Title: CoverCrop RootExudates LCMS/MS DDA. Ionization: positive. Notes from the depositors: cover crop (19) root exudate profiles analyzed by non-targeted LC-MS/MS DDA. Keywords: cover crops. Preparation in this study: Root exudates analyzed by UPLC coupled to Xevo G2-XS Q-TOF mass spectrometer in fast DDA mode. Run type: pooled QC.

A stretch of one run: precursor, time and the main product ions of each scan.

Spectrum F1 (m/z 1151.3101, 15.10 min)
strong (>30%): 447.135 1020.643
medium (5-30%): 295.107 507.115 654.203 801.531 911.911 1110.930 1131.850 1137.073 1148.801

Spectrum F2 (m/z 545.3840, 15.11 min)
strong (>30%): 219.027 267.946 291.274 315.334 351.137 454.280 457.296 500.299 518.305 545.384

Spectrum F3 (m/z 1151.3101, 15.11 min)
strong (>30%): 1151.299
medium (5-30%): 650.806
weak (<5%): 355.075 373.097 472.984 642.866 723.019 1066.919

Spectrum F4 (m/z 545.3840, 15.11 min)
strong (>30%): 545.380
medium (5-30%): 345.107 487.350 491.031 502.188

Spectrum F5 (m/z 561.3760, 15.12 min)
strong (>30%): 147.066 223.883 231.106 283.088 373.305 477.229

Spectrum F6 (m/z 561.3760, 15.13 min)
strong (>30%): 133.085 237.136 253.046 257.038 285.099 363.946 461.386 462.975

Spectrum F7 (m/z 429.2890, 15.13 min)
strong (>30%): 64.983 159.120 178.162 214.081 218.998 227.100 243.168 253.145 274.907 279.122 311.300 371.125 385.059 389.207

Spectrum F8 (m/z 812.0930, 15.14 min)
strong (>30%): 812.100
medium (5-30%): 330.089 344.999 387.180 404.126 507.076 647.721 701.246 723.085 768.735 770.973

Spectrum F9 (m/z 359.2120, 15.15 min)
strong (>30%): 116.048 155.042 186.129 187.013 187.131 206.893 255.123 268.303 318.237 319.063 341.015 359.207

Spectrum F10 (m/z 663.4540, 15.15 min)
strong (>30%): 96.933 311.323 391.156 552.328 579.927 608.405
medium (5-30%): 306.939 541.956 551.320 551.337 607.407

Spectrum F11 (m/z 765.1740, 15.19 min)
strong (>30%): 765.185
medium (5-30%): 347.236
weak (<5%): 311.330 341.017 383.196 406.184 425.240 506.111 544.155 603.538

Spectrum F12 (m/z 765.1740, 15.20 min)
strong (>30%): 765.180
medium (5-30%): 233.913 273.145 281.048 405.296 411.170 460.900 467.373 487.333 491.306 587.415 708.984 716.977 743.719

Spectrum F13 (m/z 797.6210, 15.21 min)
strong (>30%): 797.627
medium (5-30%): 221.068 241.148 543.379 625.522 629.552
weak (<5%): 456.850 583.099 770.500

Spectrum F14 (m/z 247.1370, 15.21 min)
strong (>30%): 124.087
medium (5-30%): 83.059 107.062 148.089
weak (<5%): 125.092 149.087 164.045 189.116 202.060 207.033

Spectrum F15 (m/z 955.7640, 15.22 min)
strong (>30%): 955.755
medium (5-30%): 573.163 819.921
weak (<5%): 353.241 403.108 636.907 640.045 750.430 795.558 804.737 812.090

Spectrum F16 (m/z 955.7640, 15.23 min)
strong (>30%): 100.118 419.247 460.943 513.943 715.867 728.084 763.242 813.629 827.539 926.654 938.072 949.724

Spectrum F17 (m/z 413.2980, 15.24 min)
strong (>30%): 111.040 147.009 149.092 177.049 216.038 287.151 323.399 353.164 373.211 413.294

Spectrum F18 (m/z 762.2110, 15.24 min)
strong (>30%): 167.180 184.225 223.084 275.095 281.056 283.046 284.046 284.059 335.150 432.093 433.099 581.887 657.595 716.490

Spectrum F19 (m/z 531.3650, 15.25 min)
strong (>30%): 104.113 112.114 232.022 239.073 287.169 302.062 339.937 470.116 486.182

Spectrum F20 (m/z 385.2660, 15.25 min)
strong (>30%): 107.965 259.093 344.025 345.243 351.240

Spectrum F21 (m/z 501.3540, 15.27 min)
strong (>30%): 109.106 135.074 179.044 219.182 235.141 277.168 295.177 379.800 418.165 460.173 460.929 461.354

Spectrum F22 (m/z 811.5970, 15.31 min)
strong (>30%): 811.598
medium (5-30%): 239.181 253.104 534.488 563.438 588.098 641.919 799.729
weak (<5%): 391.250 573.491 727.552 771.104 793.635

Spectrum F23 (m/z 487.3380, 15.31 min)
strong (>30%): 130.969 217.084 254.807 265.180 303.093 404.986

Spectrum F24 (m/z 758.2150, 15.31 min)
strong (>30%): 281.054 503.120
medium (5-30%): 204.057 207.033 221.087 282.048 355.073 355.090 429.088 429.105 503.093 504.123 735.686 758.222

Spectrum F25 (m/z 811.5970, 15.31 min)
strong (>30%): 811.594
medium (5-30%): 645.902 726.455 772.097 784.513
weak (<5%): 327.244 495.286 599.497 699.192 750.164

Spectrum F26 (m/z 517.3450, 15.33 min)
strong (>30%): 198.089 203.066 347.774 418.243 437.392 499.484

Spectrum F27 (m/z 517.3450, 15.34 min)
strong (>30%): 177.117 203.067 238.948 239.135 240.087 247.017 292.144 453.346

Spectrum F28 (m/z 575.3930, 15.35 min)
strong (>30%): 243.170 313.115 420.317

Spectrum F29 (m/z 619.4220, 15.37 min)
strong (>30%): 222.921 355.021 367.209 385.172 573.394 578.407 601.349 601.380

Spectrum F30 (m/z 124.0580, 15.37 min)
strong (>30%): 83.061 83.073
medium (5-30%): 94.066 107.057 107.062 109.067 109.072

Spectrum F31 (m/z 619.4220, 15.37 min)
strong (>30%): 536.305 602.220 619.420
medium (5-30%): 133.085 239.152 258.003 309.174 309.230 501.352 531.263 578.051

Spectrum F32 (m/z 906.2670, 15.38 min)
strong (>30%): 355.085 429.095
medium (5-30%): 221.086 281.057 295.111 400.974 429.111 430.105 431.077 503.111 603.437 651.154 846.049 906.263

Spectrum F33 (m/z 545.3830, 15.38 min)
strong (>30%): 207.053 241.057 273.125 300.187 315.099 463.181

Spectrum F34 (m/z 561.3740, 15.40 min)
strong (>30%): 175.031 259.086 272.973 308.868 319.043 439.802
medium (5-30%): 177.112 195.106 195.122 279.161 363.300 387.022 407.178 519.305

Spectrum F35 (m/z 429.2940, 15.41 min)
strong (>30%): 158.956 161.025 213.016 275.110 277.106 304.319 363.044 414.996

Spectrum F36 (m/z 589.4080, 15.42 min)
strong (>30%): 106.968 175.037 245.052 275.061 344.068 433.354 439.808 481.204

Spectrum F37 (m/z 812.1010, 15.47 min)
strong (>30%): 812.106
medium (5-30%): 83.088 189.046 253.298 283.307 609.312 728.999 768.671

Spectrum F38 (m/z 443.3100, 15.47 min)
strong (>30%): 155.089 190.909 261.127 273.941 285.078 353.110

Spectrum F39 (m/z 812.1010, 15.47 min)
strong (>30%): 812.099
medium (5-30%): 296.956 488.333 529.354 542.803 563.378
weak (<5%): 117.083 175.947 218.251 601.908 686.407 686.908

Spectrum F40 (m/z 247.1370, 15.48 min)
strong (>30%): 124.088
medium (5-30%): 107.061 148.093
weak (<5%): 78.043 83.059 125.085 125.093 148.081 165.119 174.109 201.040 201.049

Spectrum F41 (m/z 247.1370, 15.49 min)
strong (>30%): 124.089
medium (5-30%): 107.056 125.095 148.090
weak (<5%): 77.036 124.112 125.100 149.107 189.110 230.129 247.139

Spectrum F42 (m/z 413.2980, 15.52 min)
strong (>30%): 107.971 126.023 217.102 234.159 242.834 245.108 248.161 261.154 313.201 345.018

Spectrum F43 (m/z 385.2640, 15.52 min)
strong (>30%): 94.001 107.961 153.055 165.087 175.034 179.145 221.114 232.957 281.169 342.340 345.201 351.209

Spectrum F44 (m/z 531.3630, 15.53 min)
strong (>30%): 243.944 249.107 259.087 274.147 295.058 354.220 492.335 529.529

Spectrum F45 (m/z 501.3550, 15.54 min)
strong (>30%): 214.189 317.156 371.802 375.229 399.310 424.320

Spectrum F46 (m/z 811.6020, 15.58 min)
strong (>30%): 811.601
weak (<5%): 369.378 434.228 436.954 643.020 728.528 783.856

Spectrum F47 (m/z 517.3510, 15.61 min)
strong (>30%): 192.935 219.091 245.130 306.207 322.150 365.131 476.972

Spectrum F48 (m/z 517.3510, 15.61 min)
strong (>30%): 145.995 197.021 321.240 497.234

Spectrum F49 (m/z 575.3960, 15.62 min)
strong (>30%): 477.369 575.389
medium (5-30%): 155.065 230.941 325.126 334.824 361.117 405.119 410.443 411.339 418.797 442.287 532.338 535.316

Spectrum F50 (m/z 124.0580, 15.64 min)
strong (>30%): 83.062
medium (5-30%): 77.046 81.054 107.061 108.062

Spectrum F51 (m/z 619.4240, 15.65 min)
strong (>30%): 245.107 261.966 279.017 377.125 425.186 487.353 549.905

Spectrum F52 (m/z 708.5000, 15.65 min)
strong (>30%): 607.388 663.457 664.456
medium (5-30%): 495.262 551.322 607.410 608.391 665.476 708.505
weak (<5%): 327.217 342.159 430.196 608.369 608.420

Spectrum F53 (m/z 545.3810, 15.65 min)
strong (>30%): 259.086 281.136 545.380
medium (5-30%): 151.094 273.071 454.270 500.283

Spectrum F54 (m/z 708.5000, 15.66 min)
strong (>30%): 607.391 608.396 663.464 664.462
medium (5-30%): 495.271 551.323 551.342 663.434 708.494
weak (<5%): 281.167 283.260 360.112 552.335 576.469

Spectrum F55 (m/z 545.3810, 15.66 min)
strong (>30%): 123.933 215.059 230.087 346.211 353.847 438.086 487.878

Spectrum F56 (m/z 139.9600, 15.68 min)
strong (>30%): 100.075
medium (5-30%): 57.937 98.979 98.983 100.082 115.058

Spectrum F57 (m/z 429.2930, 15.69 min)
strong (>30%): 107.969 158.964 161.014 181.800 219.030 270.102 361.223 389.260 402.775 403.045

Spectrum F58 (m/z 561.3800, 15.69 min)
strong (>30%): 133.081 224.040 430.097 561.376
medium (5-30%): 90.984 142.058 333.188 393.048 419.279 430.257 458.092 538.062

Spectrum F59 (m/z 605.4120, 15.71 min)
strong (>30%): 605.420
medium (5-30%): 387.250
weak (<5%): 210.998 326.931 333.999 339.049 437.213 475.081 495.253 504.895 559.440

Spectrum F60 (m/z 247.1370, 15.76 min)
strong (>30%): 124.089
medium (5-30%): 107.066 125.091 148.087
weak (<5%): 84.066 107.972 126.070 148.097 191.003 220.855
